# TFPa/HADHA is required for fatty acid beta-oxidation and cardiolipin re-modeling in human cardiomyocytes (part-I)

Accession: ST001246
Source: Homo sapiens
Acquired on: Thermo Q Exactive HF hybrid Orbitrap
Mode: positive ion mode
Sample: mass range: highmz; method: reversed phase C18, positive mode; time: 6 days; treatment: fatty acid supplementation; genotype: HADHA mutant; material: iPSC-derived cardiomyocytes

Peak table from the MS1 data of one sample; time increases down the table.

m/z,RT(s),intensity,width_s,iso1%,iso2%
1521.0540,38,9.1e4,1,37,9
1519.0481,38,1.9e5,1,97,-
1547.0794,38,3.3e4,2,111,-
1297.6284,199,4.3e5,1,-,-
1568.2374,200,3.7e5,2,-,-
1799.7069,200,2.5e5,3,123,-
1836.3053,200,1.9e5,3,159,-
1796.7270,200,1.8e5,3,177,-
1495.9263,200,1.4e5,3,-,-
1823.6846,200,1.4e5,3,-,-
1292.6627,200,1.2e5,2,81,-
1401.8282,200,5.6e4,4,-,-
1355.5392,201,4.2e5,2,85,-
1366.1003,201,3.4e5,2,115,-
1340.0390,201,3.2e5,2,-,-
1808.2759,201,2.7e5,2,-,-
1407.4793,201,1.9e5,3,162,-
1785.2214,201,1.8e5,3,107,-
1393.6295,201,1.4e5,3,186,-
1382.0184,201,1.0e5,2,-,-
1859.6952,201,2.4e5,3,93,46
1358.0148,201,2.3e5,3,-,-
1376.4973,201,2.1e5,3,-,-
1853.6801,201,1.7e5,3,68,-
1357.5192,201,8.0e4,3,-,-
1222.6998,201,5.7e4,3,-,-
1849.6683,202,3.6e5,2,154,-
1378.5107,202,3.5e5,3,228,-
1852.1769,202,3.3e5,3,125,-
1409.4922,202,3.2e5,3,-,-
1389.1045,202,2.7e5,3,174,-
1409.9974,202,2.5e5,3,62,-
1343.0273,202,2.0e5,2,-,-
1891.6740,202,1.2e5,3,-,-
1400.6370,202,1.1e5,3,199,-
1431.8320,225,3.8e4,1,92,77
1313.6095,225,1.4e5,2,85,43
1823.6727,225,1.1e5,1,115,82
1341.6408,225,4.5e4,2,92,48
1419.8323,226,4.4e4,1,93,49
1213.6843,236,6.9e4,3,65,24
1258.6524,242,3.5e4,3,-,-
1255.6491,243,1.2e5,3,71,61
1313.6074,243,5.0e4,3,71,85
1216.9027,247,3.9e4,4,-,-
1217.4045,247,4.9e4,4,80,-
1609.9899,249,3.9e4,2,98,65
1660.0098,249,4.3e4,1,90,62
1542.0530,250,3.6e4,3,-,-
1281.6301,250,2.4e5,4,85,42
1520.0795,250,5.3e4,2,97,46
1639.0292,250,4.9e4,1,-,-
1617.0468,250,4.1e4,2,-,-
1588.0100,250,3.8e4,2,110,73
1239.6084,250,3.4e4,2,87,-
1566.0290,250,3.3e4,1,97,52
1353.7263,250,4.1e4,1,115,37
1709.8511,250,9.1e4,2,137,82
1245.9174,250,7.9e4,4,167,-
1682.9201,250,5.8e4,2,143,-
1795.2648,250,5.7e4,5,196,-
1781.7747,251,4.5e5,3,-,-
1775.6907,251,4.3e5,3,119,82
1666.8975,251,3.6e5,3,60,25
1817.6750,251,3.6e5,2,121,-
1687.8747,251,2.9e5,3,115,70
1760.4357,251,2.0e5,3,-,-
1827.7144,251,1.5e5,2,87,68
1615.8781,251,1.3e5,2,74,-
1430.8983,251,1.0e5,4,-,-
1637.8630,251,8.3e4,2,152,-
1661.8490,251,8.2e4,2,-,-
1879.6599,251,8.2e4,2,125,65
1389.8075,251,8.1e4,2,72,-
1347.2055,251,8.0e4,7,-,-
1352.7493,251,7.6e4,3,-,-
1546.8725,251,7.6e4,2,115,-
1415.8803,251,6.8e4,4,-,-
1758.2187,251,6.7e4,2,-,-
1323.0308,251,6.4e4,1,-,-
1770.7905,251,6.3e4,3,-,-
1845.6915,251,6.1e4,2,114,-
1592.9055,251,4.7e4,2,37,-
1878.6449,251,4.1e4,2,-,-
1406.8293,251,3.8e4,2,-,-
1713.8919,251,2.5e5,3,100,51
1754.4798,251,2.5e5,2,-,-
1760.4910,251,1.3e5,2,130,-
1539.5186,252,2.2e5,4,-,-
1539.3747,252,1.6e5,5,-,-
1539.2315,252,1.2e5,6,-,-
1551.7231,252,7.1e4,2,-,-
1735.8785,252,6.6e4,3,117,-
1347.3289,252,6.3e4,5,-,-
1409.7050,252,6.0e4,3,-,-
1985.9027,252,5.3e4,2,-,-
1415.7190,252,4.1e4,2,-,-
1691.9117,252,2.9e5,3,95,63
1755.0525,252,2.2e5,2,-,-
1539.6581,252,1.9e5,4,-,-
1739.0236,252,1.3e5,2,-,-
1768.7849,252,1.1e5,4,118,-
1640.8837,252,8.8e4,1,-,-
1795.4337,252,8.1e4,3,-,-
1755.1349,252,7.4e4,2,-,-
1474.3543,252,2.9e5,2,143,-
1347.0774,252,1.0e5,3,-,-
1405.6938,252,8.7e4,3,89,101
1814.8342,252,8.2e4,3,-,-
1348.9875,252,7.9e4,3,-,-
1538.8059,252,6.9e4,5,-,-
1427.8837,252,3.4e5,2,84,50
1538.9435,252,2.3e5,2,62,-
1685.8599,252,2.2e5,2,121,-
1658.9249,252,1.3e5,2,101,-
1539.8024,252,1.2e5,3,-,-
1298.7410,252,8.0e4,2,42,-
1273.8763,252,7.2e4,2,-,-
1596.0669,252,7.0e4,1,53,-
1677.8797,252,6.6e4,3,-,-
1410.7049,252,6.6e4,2,-,-
1413.8741,252,6.2e4,4,118,-
1315.7500,253,1.5e5,2,97,-
1546.0591,253,2.0e5,2,94,46
1539.0873,253,1.2e5,5,51,-
1618.0536,253,1.0e5,2,71,39
1346.9546,253,7.5e4,4,-,-
1744.8279,253,4.9e4,1,-,-
1568.0400,253,3.1e5,2,97,65
1590.0223,253,2.9e5,2,88,71
1612.0042,253,2.0e5,2,93,-
1615.0246,253,1.2e5,3,-,-
1346.8292,253,8.0e4,3,-,-
1640.0396,253,6.8e4,3,86,63
1795.6017,253,6.2e4,5,-,-
1670.9665,253,6.2e4,2,-,-
1274.9451,253,5.4e4,3,225,-
1672.9733,254,3.7e4,2,-,-
1347.5822,254,3.6e4,1,-,-
1614.0170,254,1.8e5,2,-,-
1616.0337,254,7.0e4,2,61,-
1636.0053,254,6.5e4,2,123,86
1347.4547,254,4.8e4,3,-,-
1605.9921,254,3.6e4,2,-,-
1755.9616,255,3.9e4,1,-,-
1243.7544,255,1.6e5,3,67,-
1275.9461,255,5.2e4,3,-,-
1698.0084,255,9.0e4,3,106,94
1676.0246,256,1.2e5,3,93,-
1300.7555,256,3.5e4,3,141,-
1678.0359,256,1.0e5,3,81,-
1632.0620,256,4.2e4,3,112,-
1245.7609,256,4.2e4,4,-,-
1301.7586,256,3.6e4,3,91,-
1784.0075,257,4.2e5,2,110,53
1718.0638,257,3.3e5,2,101,54
1635.0475,257,1.5e5,2,98,50
1654.0435,257,1.5e5,3,107,57
1343.7542,257,1.4e5,2,129,-
1657.0347,257,1.3e5,2,89,-
1841.9670,257,1.0e5,2,94,89
1415.8864,257,8.6e4,2,118,53
1777.9897,257,8.5e4,2,101,85
1372.7318,257,8.4e4,2,105,-
1784.5111,257,7.8e4,2,81,-
1755.9988,257,7.6e4,2,79,61
1585.0284,257,7.3e4,2,78,47
1722.0104,257,6.7e4,3,73,-
1332.7614,257,6.6e4,2,135,-
1762.5295,257,6.5e4,2,85,-
1795.9459,257,6.5e4,8,-,-
1701.0273,257,6.4e4,3,-,-
1280.2646,257,6.3e4,2,116,-
1341.2460,257,6.2e4,2,87,-
1312.7822,257,5.8e4,2,36,-
1690.0279,257,5.5e4,3,117,-
1733.9950,257,5.2e4,4,-,-
1758.9956,257,5.2e4,3,166,-
1750.5103,257,4.8e4,2,87,-
1607.0096,257,4.7e4,3,106,72
1770.4998,257,4.6e4,2,126,-
1776.9671,257,4.5e4,2,-,-
1769.9946,257,4.5e4,2,129,-
1812.9712,257,4.5e4,2,93,82
1726.0302,257,4.5e4,5,77,-
1796.9722,257,4.3e4,4,73,90
1710.0255,257,4.2e4,3,79,109
1840.9566,257,4.1e4,3,-,-
1339.2242,257,4.1e4,3,59,-
1796.4461,257,4.0e4,5,-,-
1369.7202,257,3.8e4,2,107,-
1759.5134,257,3.8e4,2,225,-
1305.4669,257,3.7e4,4,-,-
1802.9785,257,3.7e4,3,-,-
1734.9729,257,3.6e4,3,75,110
1735.0943,257,3.6e4,2,118,-
1696.5187,257,3.5e4,2,-,-
1767.4814,257,3.5e4,2,73,66
1329.7442,257,3.5e4,3,150,-
1255.7588,257,3.5e4,2,90,-
1778.4745,257,3.5e4,2,247,-
1309.2446,257,3.4e4,3,134,-
1815.9372,257,3.4e4,3,84,-
1614.0696,257,7.0e4,2,58,34
1752.0344,257,4.5e4,3,-,-
1345.7686,257,3.6e4,5,-,-
1761.0036,257,6.8e4,3,-,-
1311.7794,257,6.2e4,3,-,-
1281.2698,257,5.3e4,2,-,-
1783.0081,257,4.6e4,7,-,-
1859.9325,257,3.4e4,3,79,86
1331.7537,257,3.3e4,3,101,-
1738.0163,258,7.6e4,3,89,-
1613.0654,258,7.3e4,2,-,-
1303.9621,258,5.3e4,5,152,-
1838.9506,258,4.4e4,2,98,-
1797.9936,258,4.2e4,1,-,-
1694.0589,258,4.1e4,6,104,-
1738.5054,258,3.9e4,3,172,-
1808.9648,258,3.4e4,1,-,-
1716.0440,258,7.4e4,4,91,-
1356.7652,258,4.6e4,2,123,-
1819.9694,258,4.3e4,3,84,102
1786.5205,258,3.7e4,2,261,-
1776.0174,258,3.5e4,1,-,-
1298.2454,258,3.5e4,3,53,-
1868.9615,258,3.8e4,2,-,-
1788.0368,259,1.9e5,2,96,62
1810.0287,259,1.5e5,3,96,75
1702.0371,259,5.4e4,5,97,88
1634.0329,259,4.5e4,3,-,-
1724.0273,259,4.2e4,7,107,-
1804.0057,259,4.2e4,2,94,105
1788.5362,259,4.0e4,2,-,-
1367.2651,259,3.3e4,2,-,-
1766.0588,259,2.7e5,3,92,53
1680.0563,259,7.4e4,6,107,65
1824.0304,259,7.3e4,2,-,-
1369.7761,259,7.1e4,3,128,-
1661.0590,259,6.8e4,6,89,47
1867.9812,259,5.3e4,3,102,84
1849.9974,259,4.1e4,2,75,101
1387.2492,259,3.9e4,4,-,-
1882.9813,259,3.8e4,3,73,-
1820.0170,259,3.8e4,2,85,-
1776.0364,259,3.7e4,3,124,-
1798.0002,259,3.5e4,2,-,-
1417.2315,259,3.4e4,5,70,-
1727.0385,259,3.4e4,4,-,-
1611.0449,259,6.4e4,2,102,-
1845.9909,259,5.3e4,4,85,72
1897.0082,259,4.7e4,3,76,57
1889.9700,259,4.0e4,2,83,82
1829.0048,259,3.9e4,2,-,-
1764.5269,259,3.6e4,5,-,-
1744.0706,260,2.0e5,3,71,36
1893.9935,260,6.8e4,4,106,-
1833.0244,260,5.9e4,3,109,-
1411.7558,260,5.8e4,3,125,-
1441.2343,260,4.3e4,2,100,-
1803.0377,260,4.2e4,2,-,-
1589.0613,260,4.2e4,3,106,66
1838.5187,260,3.6e4,3,-,-
1863.9657,260,3.5e4,4,-,-
1872.9959,260,3.4e4,4,-,-
1836.0377,260,4.2e5,3,113,66
1817.0643,260,1.7e5,3,-,-
1814.5575,260,1.6e5,3,83,-
1382.7766,260,1.4e5,3,133,-
1765.0413,260,1.4e5,4,-,-
1839.0484,260,1.3e5,3,-,-
1808.0361,260,1.0e5,3,113,-
1837.5382,260,9.8e4,3,285,-
1830.0219,260,9.7e4,3,118,-
1371.7864,260,7.7e4,3,144,-
1811.5366,260,6.9e4,3,112,60
1357.7702,260,6.2e4,5,121,-
1789.5475,260,6.0e4,3,102,-
1379.7666,260,5.7e4,3,159,-
1833.5289,260,5.5e4,3,117,-
1830.5187,260,4.8e4,3,239,-
1409.2467,260,4.5e4,4,99,-
1388.2520,260,4.5e4,3,92,-
1798.5313,260,3.9e4,2,-,-
1799.0161,260,3.8e4,4,140,-
1787.5292,260,3.7e4,5,-,-
1822.0258,260,3.6e4,2,161,-
1795.0850,260,4.0e5,3,-,-
1742.0575,260,2.9e5,3,-,-
1804.5680,260,7.2e4,2,-,-
1369.2784,260,6.1e4,3,-,-
1841.0137,260,5.1e4,3,103,-
1596.0828,260,4.9e4,3,116,60
1775.5205,260,3.7e4,6,-,-
1805.0435,260,3.6e4,3,-,-
1808.5173,260,3.4e4,4,340,-
1803.0616,261,6.0e4,2,147,-
1828.0294,261,3.9e4,2,-,-
1836.5363,261,9.8e4,3,-,-
1816.5534,261,4.2e4,3,-,-
1381.2726,261,4.1e4,3,-,-
1778.5436,261,4.0e4,3,161,-
1743.0615,261,2.7e5,3,-,-
1720.0772,261,2.2e5,3,93,51
1796.0945,261,2.1e5,3,31,-
1787.1114,261,1.8e5,2,129,74
1730.0695,261,1.4e5,4,-,-
1665.0984,261,1.1e5,2,-,-
1667.1007,261,7.6e4,2,-,-
1670.0576,261,7.1e4,3,58,-
1732.0811,261,7.0e4,3,44,-
1640.0740,261,6.9e4,4,46,-
1333.9850,261,6.6e4,3,-,-
1484.0676,261,6.4e4,2,-,-
1692.0372,261,6.0e4,4,76,-
1737.0768,261,5.3e4,2,106,-
1835.0299,261,5.2e4,3,-,-
1747.5442,261,5.0e4,2,-,-
1848.9932,261,4.0e4,4,-,-
1831.5099,261,3.7e4,4,188,-
1842.5047,261,3.7e4,3,-,-
1807.0152,261,3.5e4,6,-,-
1996.6458,261,3.5e4,2,-,-
1440.7358,261,3.3e4,2,-,-
1802.0380,261,4.8e4,1,-,-
1368.7783,261,4.2e4,3,-,-
1762.5473,261,4.1e4,3,-,-
1384.5205,261,3.7e4,1,-,-
1579.0930,261,3.6e4,2,-,-
1797.5137,261,3.3e4,5,-,-
1775.0213,261,4.2e4,4,-,-
1777.5259,261,3.7e4,4,139,-
1540.3741,261,3.5e4,3,72,-
1866.0009,261,3.5e4,1,-,-
1209.7468,262,2.8e5,2,64,26
1510.0848,262,2.7e5,2,92,44
1637.0625,262,2.7e5,2,88,49
1615.0804,262,2.1e5,2,95,49
1706.0722,262,1.8e5,3,98,69
1460.0701,262,1.7e5,2,112,48
1265.7113,262,1.5e5,2,76,32
1687.0801,262,1.5e5,3,100,55
1818.0822,262,1.2e5,3,75,48
1731.0753,262,1.1e5,3,-,-
1666.1039,262,1.1e5,2,-,-
1560.0984,262,1.0e5,2,98,76
1553.0783,262,8.1e4,2,110,39
1669.0528,262,7.8e4,3,-,-
1752.0523,262,7.5e4,3,92,65
1529.0735,262,7.5e4,2,89,-
1485.0712,262,7.2e4,2,-,-
1332.9777,262,7.0e4,3,119,-
1334.4835,262,6.5e4,2,-,-
1244.7838,262,6.4e4,2,68,-
1250.5711,262,6.3e4,2,-,-
1684.0850,262,6.1e4,3,-,-
1580.1008,262,5.8e4,1,-,-
1272.8101,262,5.8e4,2,-,-
1748.0399,262,5.8e4,4,106,-
1758.0269,262,5.8e4,4,62,-
1551.0580,262,5.7e4,2,65,-
1387.7512,262,5.5e4,4,-,-
1695.0617,262,5.1e4,5,66,78
1603.0901,262,4.8e4,2,90,-
1384.7756,262,4.7e4,3,-,-
1323.7591,262,4.7e4,4,-,-
1434.0543,262,4.4e4,2,134,81
1575.0618,262,4.0e4,3,97,-
1782.5271,262,3.9e4,2,70,-
1887.9794,262,3.7e4,4,-,-
1738.5424,262,3.6e4,2,125,-
1347.2002,262,3.6e4,1,-,-
1705.0492,262,3.5e4,7,-,-
1319.2780,262,3.4e4,3,115,-
1788.5247,262,3.4e4,2,-,-
1572.3664,262,3.3e4,2,120,-
1744.5200,262,3.3e4,2,95,-
1249.9576,262,4.3e4,2,-,-
1691.0442,262,4.2e4,2,-,-
1251.8209,262,3.3e4,2,-,-
1659.0452,262,1.2e5,3,95,-
1750.0394,262,6.8e4,3,86,-
1840.0728,262,5.4e4,1,95,58
1294.2766,262,4.3e4,3,168,-
1728.0542,262,7.6e4,4,102,-
1324.2614,262,4.5e4,3,-,-
1852.9984,262,3.9e4,2,-,-
1760.9997,262,3.7e4,2,-,-
1349.2647,262,3.4e4,2,-,-
1324.7577,262,3.4e4,4,-,-
1737.5535,262,4.2e4,2,-,-
1307.6985,263,1.4e5,2,64,54
1769.0889,263,5.2e4,2,-,-
1271.7178,263,5.0e4,2,65,30
1253.7791,267,8.6e4,3,-,-
1533.0710,267,8.3e4,2,85,50
1521.1015,267,8.3e4,2,-,-
1617.0594,267,3.5e4,1,-,-
1275.7583,267,2.2e5,3,79,41
1499.1170,267,4.8e4,3,-,-
